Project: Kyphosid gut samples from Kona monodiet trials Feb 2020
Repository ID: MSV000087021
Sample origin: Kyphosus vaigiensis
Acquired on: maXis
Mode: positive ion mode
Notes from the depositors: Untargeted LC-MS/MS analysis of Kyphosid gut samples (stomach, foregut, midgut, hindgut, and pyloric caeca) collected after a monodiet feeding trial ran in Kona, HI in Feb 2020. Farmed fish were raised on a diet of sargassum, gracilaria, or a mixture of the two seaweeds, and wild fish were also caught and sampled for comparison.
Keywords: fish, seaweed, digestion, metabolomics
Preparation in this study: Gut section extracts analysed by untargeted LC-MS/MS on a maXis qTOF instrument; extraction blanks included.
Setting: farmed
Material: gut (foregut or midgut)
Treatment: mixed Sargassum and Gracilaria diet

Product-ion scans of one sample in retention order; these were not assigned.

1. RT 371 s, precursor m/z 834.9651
86.0963 4
104.1077 36
105.1097 2
146.9818 16
184.0723 10
299.2604 2
359.2639 11
381.2404 9
401.3462 4
437.1920 2
445.2345 8
457.2315 7
458.2480 3
494.3272 9
495.3262 5
500.2846 3
504.3049 12
505.2334 100
505.3053 2
506.2376 28
507.2402 5
516.3032 16
517.3124 5
564.3065 95
565.3109 32
566.3116 5

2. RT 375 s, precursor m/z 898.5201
104.1072 26
146.9815 3
361.2740 5
504.3056 4
505.2332 70
506.2371 17
507.2411 3
516.3060 2
564.3057 100
565.3091 31
566.3129 6

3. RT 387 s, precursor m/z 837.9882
86.0957 4
104.1074 35
146.9808 21
184.0736 32
313.2768 7
361.2756 5
383.2559 7
457.2353 4
459.2503 20
460.2534 6
496.3375 4
507.2492 94
508.2542 24
509.2575 5
516.3066 3
518.3231 42
519.3264 15
531.2453 3
533.2656 5
534.2627 3
544.3398 12
545.3455 3
564.3075 3
566.3223 100
567.3277 29
568.3298 6
590.3221 5
592.3376 7

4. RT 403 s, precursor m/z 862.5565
104.1073 22
146.9814 2
485.2642 50
486.2673 12
487.2705 2
544.3376 100
545.3411 30
546.3437 5

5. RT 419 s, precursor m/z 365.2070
107.0841 9
111.0436 6
116.9924 8
119.0857 9
121.1002 8
135.1171 9
146.0950 7
171.1174 6
172.0460 14
189.1667 6
225.0813 7
253.0826 16
288.1919 9
347.1983 16
347.2615 19
363.1891 10
365.2060 100

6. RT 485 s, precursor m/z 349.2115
123.0805 5
179.1447 12
347.0950 6
349.2119 100

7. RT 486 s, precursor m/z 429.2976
166.0828 3
167.1047 4
301.1412 4
315.1195 3
317.1345 4
373.2119 3
427.2446 12
427.2787 17
429.2973 100

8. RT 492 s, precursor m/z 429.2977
127.1128 3
189.0156 6
301.1428 10
302.1418 3
303.1420 2
427.2460 11
427.2993 4
429.2971 100

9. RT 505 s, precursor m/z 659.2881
659.2892 100

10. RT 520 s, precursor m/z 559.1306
123.1168 9
195.0031 21
198.9759 4
357.0648 4
367.3215 9
377.2027 4
486.4289 16
559.1317 100

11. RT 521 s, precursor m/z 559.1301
123.0434 3
123.1182 8
184.0719 5
184.8907 5
195.0034 11
351.1759 3
377.2001 4
380.3146 4
420.3862 5
465.2380 5
486.4293 13
487.4347 6
488.4438 4
557.2814 3
559.1304 100

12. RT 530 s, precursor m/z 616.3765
207.9969 9
290.9250 6
331.9562 8
393.9697 5
409.3666 9
413.9807 5
415.9741 8
455.9811 4
475.9977 16
477.9862 18
529.3267 23
530.3305 5
540.0031 18
555.3414 6
556.3478 5
558.0141 9
560.3143 7
616.3795 100

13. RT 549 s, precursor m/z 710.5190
184.0726 5
200.9497 5
439.2176 3
707.4822 4
710.5175 100

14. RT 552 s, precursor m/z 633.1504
223.0647 2
224.0642 2
253.1030 2
299.0624 3
356.0719 3
357.0720 3
631.4349 2
633.1512 100

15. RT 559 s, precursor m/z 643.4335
200.9504 6
323.1988 8
325.2145 8
341.2071 100
342.2143 23
343.2254 29
641.3737 5

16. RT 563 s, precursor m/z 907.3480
184.0728 1
515.1935 1
729.5229 1
738.5483 4
739.5526 2
904.6223 1
907.3495 100

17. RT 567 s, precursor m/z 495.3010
158.9648 6
184.0745 23
184.8893 11
242.8477 7
346.7866 4
493.2275 6
495.2981 100

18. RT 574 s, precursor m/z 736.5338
184.0741 1
226.9494 1
347.1906 1
673.4925 1
691.5035 1
733.5409 3
734.5366 1
736.5346 100

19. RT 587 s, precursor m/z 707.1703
284.8093 4
357.0722 3
704.6165 17
705.6210 10
707.1686 100

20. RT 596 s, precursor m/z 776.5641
184.0730 2
184.8914 2
284.8148 2
342.7709 2
776.5640 100

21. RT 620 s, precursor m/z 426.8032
90.9768 6
109.1026 4
131.0856 3
137.0950 4
149.0951 14
163.1101 13
164.1164 3
165.0907 100
166.0933 10
173.1321 3
175.1110 7
177.0912 23
177.1305 4
184.8890 8
190.8984 3
191.1054 11
205.1209 20
219.1368 8
233.1564 4
247.1671 3
289.2138 5
345.2789 3

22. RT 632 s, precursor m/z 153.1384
96.0825 10
111.0906 4
153.1384 100

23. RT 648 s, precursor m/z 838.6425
158.9645 3
200.9556 2
216.9217 2
226.9514 9
294.9471 2
362.9224 2
430.9127 3
838.6381 100

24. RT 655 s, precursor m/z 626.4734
541.0099 3
558.4852 100
559.4894 29
560.4872 8
623.0332 19
624.0368 9

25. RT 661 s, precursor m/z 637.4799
158.9632 12
226.9509 11
634.4209 5
635.4531 4
637.4810 100

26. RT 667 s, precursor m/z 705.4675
90.9761 2
158.9638 3
200.9520 4
226.9521 12
313.2721 4
325.2160 5
381.2415 4
637.4794 100
638.4827 50
639.4819 9
646.3655 3
647.3735 2

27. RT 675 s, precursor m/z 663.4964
90.9776 10
158.9641 28
226.9517 61
227.9522 4
252.8762 5
313.2743 8
351.2319 4
407.2552 4
598.5259 16
599.5179 6
663.4958 100

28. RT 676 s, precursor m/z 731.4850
90.9781 4
158.9644 7
226.9514 22
313.2741 4
351.2315 3
362.9278 3
407.2477 3
598.5160 3
663.4966 100
664.4993 51
665.5065 10
666.5084 3

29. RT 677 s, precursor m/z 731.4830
90.9766 5
158.9627 11
226.9516 31
313.2733 3
351.2290 5
362.9311 4
598.5138 3
599.5201 2
663.4968 100
664.4995 45
665.5077 16
729.5735 3

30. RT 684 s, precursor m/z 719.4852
158.9637 21
226.9524 23
347.0828 5
651.4950 100
652.4962 42
653.5015 10

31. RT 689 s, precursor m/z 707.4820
90.9764 3
200.9518 3
226.9523 3
313.2739 2
383.2567 2
495.2668 3
551.3233 3
607.3920 2
639.4968 100
640.4981 38
641.5034 11
642.5001 2

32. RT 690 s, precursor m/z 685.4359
685.4358 100

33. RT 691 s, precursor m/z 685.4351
685.4355 100

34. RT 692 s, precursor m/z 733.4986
226.9511 9
663.4946 9
664.4976 4
665.5117 100
666.5151 49
667.5164 11

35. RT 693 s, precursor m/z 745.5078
83.0611 100
84.0648 3
135.0039 2
158.9626 3
200.9519 12
226.9491 7
270.9833 5
336.9297 4
677.5145 16
678.5146 11
679.5187 2
685.4429 2

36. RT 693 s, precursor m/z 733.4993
90.9771 3
158.9638 8
226.9513 25
362.9275 3
663.4970 20
664.4988 8
665.5115 100
666.5151 45
667.5146 10

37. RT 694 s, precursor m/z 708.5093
158.9630 4
162.0484 3
200.9522 16
226.9506 10
327.2293 3
333.2807 3
336.9284 9
361.2698 5
383.2587 3
439.2078 6
495.2662 25
496.2616 7
551.3297 22
552.3310 9
607.3930 20
608.3943 9
639.4968 100
640.4957 48
641.5038 9
642.5020 3
663.4565 18
664.4546 7
705.3807 4

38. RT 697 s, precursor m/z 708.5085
158.9637 7
200.9533 11
226.9549 12
439.2011 5
495.2615 18
496.2643 5
551.3282 23
552.3259 6
607.3931 23
608.3961 9
639.4960 100
640.5014 42
641.5058 7
663.4532 18
664.4608 7
665.4626 4
706.4641 3

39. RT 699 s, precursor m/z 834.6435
90.9758 2
158.9655 8
226.9519 36
227.9550 2
294.9403 3
362.9246 13
430.9164 9
665.5087 5
666.5154 2
834.6448 100

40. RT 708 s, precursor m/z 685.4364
158.9640 4
226.9532 8
283.2913 3
615.5016 4
683.3754 3
683.5620 21
683.6284 8
685.4361 100

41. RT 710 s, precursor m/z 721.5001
90.9788 2
158.9643 3
176.0640 3
226.9515 9
311.0085 2
312.0433 4
327.2296 4
383.2624 2
653.5127 100
654.5162 48
655.5190 12
685.4420 8

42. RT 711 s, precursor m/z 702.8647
90.9772 8
158.9642 32
226.9510 100
227.9554 3
294.9402 4
362.9253 14
430.9120 5
497.2660 3

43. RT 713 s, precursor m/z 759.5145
226.9531 4
341.3050 2
351.2284 4
691.5272 100
692.5312 56
693.5353 16
694.5413 6

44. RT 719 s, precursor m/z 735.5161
158.9644 3
226.9525 15
411.2853 2
665.5117 14
666.5221 5
667.5282 100
668.5326 38
669.5347 10

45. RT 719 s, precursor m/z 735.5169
90.9771 2
158.9644 4
226.9515 12
313.2743 3
665.5115 20
666.5175 7
667.5275 100
668.5317 50
669.5353 10

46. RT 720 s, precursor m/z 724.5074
90.9779 3
226.9491 3
588.5347 100
589.5383 52
590.5390 8
667.5591 3
685.4399 35
686.4462 11
687.4456 4

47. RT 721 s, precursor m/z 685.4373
109.1393 10
158.9637 7
175.0327 5
226.9515 5
614.5565 6
682.5791 14
683.4186 6
683.5765 11
685.4327 100

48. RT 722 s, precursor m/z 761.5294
90.9779 6
226.9523 9
353.2484 2
355.2574 2
409.2706 3
691.5295 66
692.5308 30
693.5426 100
694.5499 40
695.5497 11
696.5608 5

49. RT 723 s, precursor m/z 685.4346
226.9517 6
682.5651 9
683.5789 6
683.6380 10
685.4338 100

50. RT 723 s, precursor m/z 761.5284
216.9212 7
226.9489 20
237.1139 3
353.2461 3
691.5293 27
692.5327 16
693.5406 100
694.5408 44
695.5520 15
696.5559 7

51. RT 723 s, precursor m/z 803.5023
90.9771 7
158.9632 12
226.9512 66
294.9309 3
362.9274 12
430.9149 9
622.6155 3
640.6265 3
665.5037 4
667.5268 100
668.5286 48
669.5312 8
801.5828 3
